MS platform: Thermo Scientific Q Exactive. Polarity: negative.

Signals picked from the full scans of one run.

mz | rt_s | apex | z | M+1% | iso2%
126.951 | 132 | 4.0e4 | - | - | -
186.041 | 134 | 6.1e4 | - | - | -
126.953 | 135 | 1.2e5 | - | - | -
239.129 | 135 | 6.0e4 | - | - | -
248.080 | 135 | 1.3e5 | 2 | 26 | -
181.017 | 138 | 6.2e4 | - | - | -
179.038 | 139 | 3.0e5 | - | - | -
194.906 | 140 | 1.5e5 | - | - | -
84.951 | 140 | 5.9e4 | - | - | -
272.883 | 140 | 4.0e4 | - | - | -
246.008 | 140 | 3.1e5 | 1 | 8 | 5
82.954 | 140 | 1.6e5 | - | - | -
327.233 | 142 | 1.6e5 | 1 | 21 | -
339.327 | 142 | 5.7e4 | 1 | 22 | -
313.931 | 144 | 5.1e4 | - | - | -
118.918 | 144 | 5.2e4 | - | - | -
303.233 | 145 | 3.2e5 | 1 | 21 | -
278.000 | 145 | 8.5e4 | - | - | -
146.966 | 145 | 2.4e5 | - | - | -
379.252 | 145 | 2.0e5 | 1 | 18 | -
343.285 | 145 | 1.9e5 | - | - | -
110.976 | 145 | 1.8e5 | - | - | -
101.024 | 145 | 1.6e5 | - | - | -
567.535 | 145 | 8.5e4 | 1 | 39 | -
284.114 | 145 | 8.4e4 | - | - | -
329.249 | 145 | 5.4e4 | - | - | -
155.082 | 145 | 4.2e4 | - | - | -
297.280 | 145 | 3.9e4 | - | - | -
371.077 | 145 | 3.8e4 | - | - | -
138.056 | 146 | 7.8e4 | - | - | -
177.997 | 146 | 7.3e4 | - | - | -
329.270 | 146 | 4.1e4 | - | - | -
138.953 | 146 | 3.9e4 | - | - | -
182.046 | 147 | 3.6e5 | 1 | 9 | -
191.108 | 147 | 7.3e4 | - | - | -
357.938 | 147 | 4.1e4 | - | - | -
269.248 | 147 | 3.7e5 | 1 | 17 | -
87.045 | 147 | 1.8e5 | - | - | -
339.927 | 147 | 8.2e4 | - | - | -
124.984 | 147 | 6.2e4 | - | - | -
417.904 | 147 | 6.1e4 | - | - | -
166.051 | 147 | 4.6e4 | - | - | -
221.986 | 147 | 4.2e4 | - | - | -
277.217 | 147 | 3.9e4 | - | - | -
351.221 | 148 | 2.9e5 | 1 | 14 | -
91.022 | 148 | 2.5e5 | - | - | -
511.472 | 148 | 2.0e5 | 1 | 35 | -
539.504 | 148 | 1.8e5 | 1 | 34 | -
256.104 | 148 | 1.3e5 | - | - | -
156.998 | 148 | 5.8e4 | - | - | -
168.066 | 148 | 4.3e4 | - | - | -
393.241 | 148 | 4.1e4 | - | - | -
344.289 | 148 | 4.0e4 | - | - | -
283.418 | 148 | 2.1e5 | - | - | -
253.218 | 148 | 1.1e5 | 1 | 19 | -
163.040 | 148 | 8.2e4 | - | - | -
254.031 | 148 | 7.4e4 | - | - | -
258.240 | 148 | 4.2e4 | - | - | -
146.966 | 149 | 2.3e5 | - | - | -
309.171 | 149 | 4.9e4 | - | - | -
241.217 | 149 | 4.1e5 | 1 | 17 | -
256.368 | 149 | 9.1e4 | - | - | -
894.205 | 149 | 6.8e4 | 1 | 63 | 44
915.598 | 149 | 6.3e4 | 1 | 67 | -
968.223 | 150 | 5.7e4 | 1 | 81 | -
277.181 | 150 | 4.6e4 | - | - | -
299.201 | 151 | 4.1e5 | 1 | 23 | -
773.587 | 151 | 1.5e5 | 1 | 54 | 19
251.013 | 151 | 1.4e5 | - | - | -
149.024 | 151 | 1.3e5 | - | - | -
820.187 | 151 | 6.7e4 | - | - | -
127.003 | 151 | 6.5e4 | - | - | -
297.101 | 151 | 4.1e4 | - | - | -
822.185 | 151 | 3.8e4 | - | - | -
301.217 | 151 | 1.4e5 | 1 | 23 | -
431.139 | 151 | 9.1e4 | - | - | -
711.289 | 151 | 4.1e4 | - | - | -
356.171 | 152 | 2.4e5 | 1 | 17 | -
255.365 | 152 | 2.0e5 | - | - | -
236.105 | 152 | 2.0e5 | - | - | -
621.473 | 152 | 1.5e5 | 1 | 40 | -
501.431 | 152 | 6.8e4 | - | - | -
220.147 | 152 | 5.9e4 | - | - | -
237.080 | 152 | 5.7e4 | - | - | -
297.243 | 152 | 3.3e5 | 1 | 17 | -
213.186 | 152 | 1.4e5 | - | - | -
221.155 | 152 | 1.4e5 | - | - | -
163.061 | 152 | 1.2e5 | - | - | -
311.099 | 152 | 6.1e4 | - | - | -
599.489 | 153 | 3.2e5 | 1 | 43 | 8
473.400 | 153 | 3.2e5 | 1 | 31 | -
655.552 | 153 | 1.6e5 | 1 | 40 | -
698.286 | 153 | 9.1e4 | 1 | 30 | -
74.990 | 153 | 7.2e4 | - | - | -
746.168 | 153 | 6.6e4 | 1 | 70 | 51
130.059 | 153 | 5.9e4 | - | - | -
672.149 | 153 | 5.9e4 | 1 | 56 | -
669.531 | 153 | 5.2e4 | - | - | -
821.187 | 153 | 4.6e4 | - | - | -
711.448 | 153 | 4.1e4 | - | - | -
161.108 | 153 | 3.8e4 | - | - | -
445.084 | 154 | 2.8e5 | 1 | 25 | -
697.291 | 154 | 2.2e5 | 1 | 18 | 12
221.082 | 154 | 1.6e5 | - | - | -
585.328 | 154 | 1.1e5 | 1 | 40 | -
701.557 | 154 | 1.1e5 | 1 | 43 | -
305.024 | 154 | 6.4e4 | - | - | -
253.123 | 154 | 6.2e4 | - | - | -
729.588 | 154 | 5.5e4 | 1 | 42 | -
748.147 | 154 | 5.5e4 | 1 | 55 | -
822.165 | 154 | 4.6e4 | 1 | 68 | -
671.547 | 154 | 4.5e4 | 1 | 62 | -
391.289 | 154 | 4.4e4 | - | - | -
605.478 | 154 | 4.1e4 | - | - | -
188.951 | 154 | 6.3e4 | - | - | -
113.024 | 154 | 5.4e4 | - | - | -
571.458 | 154 | 5.1e4 | - | - | -
505.106 | 154 | 4.3e4 | - | - | -
233.155 | 155 | 3.7e5 | 1 | 16 | -
431.087 | 155 | 2.8e5 | 1 | 27 | 19
120.045 | 155 | 4.9e4 | - | - | -
444.249 | 155 | 4.7e4 | - | - | -
89.043 | 155 | 3.9e4 | - | - | -
443.247 | 156 | 3.5e5 | 1 | 14 | 9
269.212 | 156 | 2.9e5 | 1 | 17 | -
390.240 | 156 | 1.4e5 | 1 | 23 | -
250.145 | 156 | 1.2e5 | 1 | 15 | -
207.166 | 156 | 9.1e4 | - | - | -
595.541 | 156 | 8.2e4 | 1 | 45 | -
537.148 | 156 | 6.4e4 | - | - | -
155.027 | 156 | 5.4e4 | - | - | -
524.111 | 156 | 4.9e4 | - | - | -
225.062 | 157 | 2.9e5 | - | - | -
357.068 | 157 | 1.7e5 | 1 | 21 | -
299.259 | 157 | 6.5e4 | - | - | -
674.129 | 157 | 6.2e4 | 1 | 54 | -
655.421 | 157 | 4.9e4 | - | - | -
750.127 | 157 | 4.7e4 | 1 | 44 | -
166.044 | 157 | 3.8e5 | 1 | 11 | 8
291.197 | 157 | 1.9e5 | 1 | 15 | -
185.154 | 157 | 1.6e5 | - | - | -
219.175 | 157 | 1.2e5 | 1 | 20 | -
134.894 | 157 | 1.0e5 | - | - | -
165.109 | 157 | 9.7e4 | - | - | -
505.176 | 157 | 7.3e4 | - | - | -
401.088 | 157 | 5.4e4 | - | - | -
168.030 | 157 | 3.9e4 | - | - | -
301.119 | 157 | 3.9e4 | - | - | -
138.019 | 158 | 3.6e5 | - | - | -
283.080 | 158 | 2.3e5 | - | - | -
537.202 | 158 | 1.1e5 | - | - | -
188.035 | 158 | 8.5e4 | - | - | -
142.051 | 158 | 5.5e4 | - | - | -
365.117 | 158 | 5.5e4 | - | - | -
95.010 | 158 | 3.9e4 | - | - | -
247.170 | 158 | 5.5e4 | - | - | -
676.108 | 158 | 4.2e4 | 1 | 56 | -
74.990 | 159 | 1.9e5 | - | - | -
140.919 | 160 | 1.7e5 | - | - | -
205.066 | 160 | 1.5e5 | - | - | -
164.973 | 160 | 9.1e4 | - | - | -
526.090 | 160 | 7.0e4 | - | - | -
215.119 | 160 | 4.5e4 | - | - | -
436.040 | 160 | 4.4e4 | - | - | -
284.083 | 160 | 4.1e4 | - | - | -
213.015 | 160 | 3.9e4 | - | - | -
94.951 | 160 | 3.9e4 | - | - | -
417.598 | 160 | 4.0e5 | - | - | -
142.917 | 160 | 2.2e5 | - | - | -
254.882 | 160 | 2.0e5 | - | - | -
252.884 | 160 | 2.0e5 | - | - | -
242.176 | 160 | 1.4e5 | - | - | -
501.416 | 160 | 1.2e5 | - | - | -
507.084 | 160 | 8.1e4 | - | - | -
267.054 | 160 | 7.1e4 | - | - | -
450.093 | 160 | 5.8e4 | - | - | -
339.327 | 160 | 5.8e4 | - | - | -
349.055 | 160 | 5.7e4 | - | - | -
581.049 | 160 | 5.5e4 | - | - | -
376.074 | 160 | 5.2e4 | - | - | -
439.246 | 160 | 4.8e4 | - | - | -
377.039 | 160 | 4.0e4 | - | - | -
75.962 | 160 | 4.0e4 | - | - | -
179.035 | 161 | 3.5e5 | 1 | 9 | -
225.008 | 161 | 2.6e5 | - | - | -
473.384 | 161 | 2.0e5 | 1 | 33 | -
150.009 | 161 | 1.5e5 | - | - | -
416.022 | 161 | 1.3e5 | - | - | -
507.030 | 161 | 7.9e4 | - | - | -
467.244 | 161 | 6.2e4 | - | - | -
517.202 | 161 | 6.1e4 | - | - | -
155.108 | 161 | 5.5e4 | - | - | -
196.025 | 161 | 5.2e4 | - | - | -
316.057 | 161 | 4.8e4 | - | - | -
173.957 | 161 | 4.6e4 | - | - | -
150.019 | 161 | 4.0e4 | - | - | -
523.061 | 161 | 3.7e4 | - | - | -
74.990 | 161 | 3.2e5 | - | - | -
389.077 | 161 | 3.0e5 | - | - | -
387.097 | 161 | 2.9e5 | 1 | 21 | 46
